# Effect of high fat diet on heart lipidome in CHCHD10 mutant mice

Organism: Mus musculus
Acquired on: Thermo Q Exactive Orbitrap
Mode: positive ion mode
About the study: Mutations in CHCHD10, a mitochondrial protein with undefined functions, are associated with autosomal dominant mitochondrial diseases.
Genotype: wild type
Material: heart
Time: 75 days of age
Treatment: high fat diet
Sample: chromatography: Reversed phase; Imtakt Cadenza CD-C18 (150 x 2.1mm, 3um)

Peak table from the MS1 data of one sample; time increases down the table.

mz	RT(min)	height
947.7031	6.24	9.7e5
440.3728	6.24	7.3e5
594.3749	6.26	4.9e5
1023.7233	6.28	2.2e6
1062.6865	6.28	1.5e6
1079.7710	6.30	2.9e6
1076.7612	6.30	2.1e6
1056.7826	6.30	1.8e6
472.3897	6.30	1.7e6
346.3326	6.30	1.3e6
527.3854	6.30	1.0e6
556.4409	6.30	6.8e5
1015.7434	6.30	5.9e5
619.3668	6.30	4.4e5
504.3432	6.32	2.4e6
1049.7375	6.32	2.2e6
511.3873	6.32	1.7e6
1088.7012	6.32	9.6e5
1091.7002	6.32	9.4e5
1081.6579	6.32	8.3e5
1030.6820	6.32	8.3e5
991.7278	6.32	7.6e5
595.3161	6.32	6.9e5
1098.7436	6.32	6.6e5
1056.6997	6.32	6.5e5
1114.6054	6.32	4.7e5
809.0353	6.32	4.4e5
1065.6837	6.34	6.0e6
1069.7163	6.34	3.2e6
339.2886	6.34	1.1e6
1008.6983	6.34	9.1e5
612.3234	6.34	6.8e5
485.2889	6.36	1.5e6
1001.6547	6.36	6.3e5
286.3099	6.36	4.5e5
606.3070	6.36	4.1e5
636.3574	6.36	3.7e5
975.6394	6.38	4.7e6
997.6210	6.38	3.3e6
982.6835	6.38	2.5e6
1004.6654	6.38	1.8e6
971.6058	6.38	1.1e6
810.5983	6.38	9.1e5
502.3158	6.38	7.8e5
355.2407	6.38	6.0e5
1026.6490	6.38	5.9e5
786.5997	6.38	5.0e5
760.5824	6.38	4.6e5
677.4600	6.38	4.2e5
371.1007	6.38	3.8e5
907.5768	6.40	3.8e6
436.2814	6.40	2.0e6
313.2731	6.40	2.0e6
949.6235	6.40	1.8e6
929.5585	6.40	1.7e6
598.3853	6.40	9.4e5
1019.6040	6.40	8.6e5
507.2858	6.40	5.8e5
653.4226	6.40	5.4e5
415.3607	6.40	4.6e5
636.4220	6.40	3.7e5
558.3177	6.40	3.6e5
341.3044	6.40	3.5e5
496.3981	6.42	5.5e6
498.2559	6.42	1.4e6
621.3321	6.42	1.4e6
512.4153	6.42	6.4e5
951.5390	6.42	6.0e5
629.3148	6.42	5.2e5
492.2481	6.44	1.3e6
472.4007	6.44	1.2e6
667.3740	6.44	7.9e5
643.3137	6.46	4.4e5
542.3213	6.46	4.2e5
940.6364	6.47	1.8e6
564.3654	6.47	1.1e6
408.2866	6.47	7.5e5
415.3884	6.47	6.0e5
466.3892	6.47	4.1e5
984.6011	6.47	3.9e5
478.3888	6.49	4.2e6
531.3147	6.49	1.2e6
392.3129	6.49	9.0e5
962.6179	6.49	7.4e5
513.3350	6.49	4.4e5
666.4323	6.49	4.4e5
1037.7252	6.49	3.5e5
383.2719	6.49	3.5e5
622.4068	6.49	3.4e5
973.6958	6.51	4.7e6
538.3495	6.51	2.9e6
525.3081	6.51	2.9e6
336.3255	6.51	2.4e6
540.3656	6.51	2.3e6
995.6780	6.51	1.9e6
1030.6809	6.51	1.4e6
933.5923	6.51	1.0e6
376.3180	6.51	9.0e5
972.6900	6.51	7.0e5
486.3455	6.53	5.0e6
988.6323	6.53	3.4e6
1008.6974	6.53	1.9e6
469.3418	6.53	1.6e6
346.3328	6.53	1.5e6
1001.6511	6.53	1.4e6
1023.6362	6.53	1.0e6
586.3267	6.53	1.0e6
440.3728	6.53	9.9e5
1010.6152	6.53	9.0e5
498.4157	6.53	7.0e5
1027.6636	6.53	6.9e5
1015.7425	6.53	6.4e5
546.3563	6.53	5.6e5
319.2991	6.53	4.8e5
1004.6044	6.53	4.6e5
811.6021	6.53	4.0e5
1034.7147	6.53	3.9e5
510.3549	6.55	5.9e6
518.2649	6.55	3.3e6
462.2973	6.55	2.7e6
981.5885	6.55	2.0e6
339.2888	6.55	1.7e6
524.2719	6.55	1.3e6
806.5682	6.55	9.2e5
965.6459	6.55	7.8e5
468.3891	6.55	6.3e5
1049.6522	6.55	4.7e5
1003.5678	6.55	4.5e5
902.8149	6.55	4.3e5
392.2921	6.55	3.7e5
506.3237	6.57	1.1e6
532.3366	6.57	4.4e5
533.3611	6.57	3.6e5
518.3004	6.59	3.8e6
975.6793	6.59	1.2e6
981.6281	6.59	1.1e6
959.6438	6.59	1.0e6
1001.6964	6.59	7.9e5
1008.7357	6.59	3.5e5
1080.6340	6.61	2.4e6
1102.6130	6.61	1.9e6
959.6833	6.61	1.6e6
1087.6780	6.61	9.5e5
1109.6609	6.61	8.1e5
312.3619	6.61	5.4e5
1118.5847	6.61	4.6e5
1124.5949	6.61	4.5e5
834.5988	6.61	4.5e5
555.3425	6.61	4.3e5
1027.7100	6.61	3.7e5
341.3045	6.63	3.3e6
536.3704	6.63	3.0e6
565.3135	6.63	9.0e5
639.2878	6.63	8.1e5
574.3858	6.63	7.2e5
424.3629	6.63	4.7e5
623.3160	6.65	5.7e6
714.4680	6.65	6.6e5
647.3474	6.65	3.5e5
645.2981	6.67	1.3e6
458.3835	6.67	8.2e5
1138.6313	6.67	6.6e5
1154.6194	6.67	3.5e5
697.3605	6.69	6.9e6
724.4090	6.69	5.3e6
681.3420	6.69	3.7e6
696.3802	6.69	2.0e6
710.3933	6.69	1.8e6
695.3576	6.69	1.2e6
768.3735	6.69	9.7e5
792.4099	6.69	7.1e5
391.2837	6.69	5.5e5
824.3887	6.69	4.0e5
878.5810	6.69	4.0e5
658.5090	6.69	3.5e5
352.3205	6.71	3.8e6
526.3134	6.71	3.4e6
700.3129	6.71	2.3e6
597.3329	6.71	8.1e5
548.2949	6.71	7.7e5
680.3469	6.71	6.5e5
581.2432	6.71	5.5e5
335.2940	6.73	8.3e5
374.3025	6.73	7.5e5
1061.5631	6.73	7.1e5
358.3674	6.75	3.8e6
712.3726	6.75	1.3e6
726.3876	6.75	7.0e5
392.2823	6.75	3.6e5
425.2658	6.77	1.8e6
441.2398	6.77	1.3e6
504.3421	6.77	1.1e6
509.3021	6.77	1.0e6
528.3416	6.77	8.7e5
403.2839	6.77	7.8e5
420.3104	6.77	7.0e5
487.3217	6.77	5.8e5
357.2566	6.77	5.1e5
623.3486	6.79	2.6e6
532.3371	6.79	2.5e6
506.3248	6.79	1.8e6
645.3304	6.79	7.9e5
528.3053	6.79	5.1e5
525.2759	6.79	3.9e5
504.4045	6.81	1.8e6
324.2894	6.81	1.4e6
548.3120	6.81	6.9e5
614.4828	6.81	4.9e5
574.3866	6.83	6.6e5
559.3774	6.83	5.6e5
581.3592	6.85	1.0e6
570.4567	6.88	5.6e5
536.3710	6.90	2.5e6
875.5881	6.90	2.4e6
897.5700	6.90	1.4e6
530.3585	6.90	1.0e6
650.4388	6.90	9.9e5
430.3906	6.90	4.8e5
498.2357	6.90	4.2e5
558.3530	6.90	3.8e5
513.3187	6.92	2.0e6
482.2617	6.92	2.0e6
495.3082	6.92	1.8e6
535.3001	6.92	1.7e6
476.2541	6.92	1.6e6
341.3048	6.92	1.6e6
477.2973	6.92	9.1e5
919.5519	6.92	7.2e5
950.6095	6.92	5.2e5
972.5906	6.92	4.9e5
557.2825	6.92	3.6e5
370.3678	6.96	9.2e5
478.3889	7.00	1.2e6
440.3731	7.02	1.7e6
535.3177	7.02	9.8e5
513.3358	7.02	7.4e5
649.3642	7.02	6.9e5
383.2725	7.02	5.5e5
901.6039	7.02	4.1e5
494.3604	7.04	6.2e5
526.4308	7.04	6.1e5
490.2900	7.04	5.6e5
486.2952	7.06	5.2e6
468.3079	7.06	2.2e6
508.2773	7.06	1.6e6
502.2690	7.06	6.2e5
949.6013	7.06	5.1e5
927.6193	7.08	7.7e5
466.3886	7.10	8.1e5
420.3317	7.10	6.8e5
562.3267	7.16	1.2e6
546.3529	7.18	4.5e6
511.3180	7.22	1.5e6
489.3356	7.22	8.2e5
359.2725	7.22	6.7e5
427.2821	7.22	4.2e5
527.2918	7.22	4.0e5
550.3868	7.26	4.4e6
270.3154	7.26	8.3e5
572.3688	7.26	4.2e5
494.3607	7.28	8.5e5
438.3785	7.30	4.1e5
377.2661	7.32	6.1e5
326.3779	7.32	4.7e5
587.3487	7.32	3.4e5
498.4148	7.38	4.5e6
537.3337	7.38	4.3e5
666.3105	7.40	7.4e5
608.3931	7.40	5.2e5
371.1007	7.42	4.8e5
872.6294	7.42	4.1e5
543.8452	7.44	1.8e6
622.4083	7.44	8.1e5
1085.6884	7.46	6.3e6
1070.2165	7.46	6.2e6
506.3594	7.46	5.2e6
1058.7215	7.46	2.1e6
824.0016	7.46	1.3e6
442.3886	7.46	1.3e6
608.3239	7.46	1.2e6
551.3303	7.46	1.1e6
1118.7012	7.46	1.0e6
524.6892	7.46	8.6e5
540.4458	7.46	4.5e5
808.0330	7.48	4.8e6
1005.6859	7.48	3.0e6
1074.1904	7.48	2.7e6
341.3043	7.48	2.0e6
1066.7071	7.48	1.8e6
805.0258	7.48	1.7e6
1027.6675	7.48	1.4e6
1101.6488	7.48	1.3e6
1019.7011	7.48	1.1e6
1112.2027	7.48	1.0e6
847.5132	7.48	9.1e5
565.3292	7.48	8.3e5
552.8316	7.48	8.0e5
261.9306	7.48	4.8e5
812.5112	7.50	1.0e6
550.8276	7.50	8.8e5
1129.6913	7.50	7.6e5
655.4375	7.50	3.9e5
524.3062	7.52	3.0e6
543.3419	7.52	2.1e6
524.4469	7.52	1.8e6
828.6029	7.52	1.2e6
1078.7032	7.52	7.4e5
1073.7503	7.54	1.9e6
1137.7044	7.54	5.3e5
614.3405	7.56	2.3e6
1100.6450	7.56	1.7e6
1154.6930	7.56	1.4e6
679.4763	7.56	1.0e6
552.3285	7.56	7.9e5
850.5208	7.56	5.9e5
568.3364	7.56	5.5e5
614.3635	7.56	5.1e5
374.3623	7.58	1.0e6
623.2858	7.58	3.8e5
1096.7369	7.58	3.7e5
631.3297	7.60	1.9e6
572.3678	7.60	1.3e6
666.3103	7.60	9.1e5
624.2973	7.60	4.4e5
644.3269	7.60	3.8e5
480.3076	7.60	3.6e5
623.3491	7.60	3.6e5
649.3640	7.62	1.6e6
671.3445	7.62	4.2e5
733.4360	7.62	4.1e5
582.4213	7.62	3.5e5
784.5769	7.64	2.1e6
452.3130	7.64	1.3e6
714.5338	7.64	4.9e5
809.5769	7.64	3.9e5
427.2820	7.65	4.2e5
300.2895	7.67	1.2e6
442.3887	7.69	1.4e6
506.4202	7.69	5.7e5
1049.6506	7.71	6.7e5
376.3184	7.71	4.9e5
540.4457	7.71	4.4e5
468.4045	7.73	9.0e5
650.4380	7.73	4.4e5
518.3212	7.73	4.1e5
532.3372	7.73	3.5e5
1027.6684	7.75	3.9e6
740.5508	7.75	3.3e6
314.3413	7.75	2.5e6
510.3552	7.75	1.2e6
1043.6420	7.75	4.1e5
1005.6865	7.77	6.6e6
461.2627	7.77	3.6e5
310.3095	7.79	8.8e5
583.4438	7.79	8.6e5
670.5094	7.79	5.7e5
993.6042	7.79	5.4e5
501.2977	7.79	5.1e5
569.4284	7.79	3.8e5
1002.0903	7.79	3.7e5
341.3045	7.81	6.8e6
1001.5913	7.81	2.2e6
986.1228	7.81	1.3e6
1017.5570	7.81	7.4e5
1016.5508	7.81	6.3e5
741.9547	7.81	6.3e5
982.6131	7.81	5.6e5
421.2711	7.81	5.1e5
990.0971	7.81	4.3e5
354.3362	7.83	1.3e6
336.3256	7.83	8.5e5
576.4011	7.83	6.0e5
482.3809	7.83	4.2e5
902.8150	7.83	3.5e5
566.3813	7.85	8.4e5
566.2755	7.85	6.1e5
1039.5401	7.85	3.8e5
1005.0970	7.85	3.7e5
838.5977	7.85	3.5e5
1007.6038	7.87	2.5e6
508.3394	7.87	2.0e6
1023.5724	7.87	6.6e5
996.6120	7.87	5.9e5
989.6560	7.87	5.7e5
1029.5863	7.89	7.0e5
496.4203	7.89	5.0e5
518.3216	7.89	4.8e5
530.3212	7.89	4.6e5
544.3377	7.89	3.5e5
696.5250	7.91	4.6e6
526.2876	7.91	3.4e6
326.3050	7.91	1.7e6
548.3580	7.91	1.1e6
626.4833	7.91	6.7e5
542.2614	7.91	6.0e5
538.3866	7.93	1.7e6
848.5112	7.93	3.5e5
373.2112	7.95	1.2e6
560.3681	7.95	5.4e5
389.1850	7.95	4.5e5
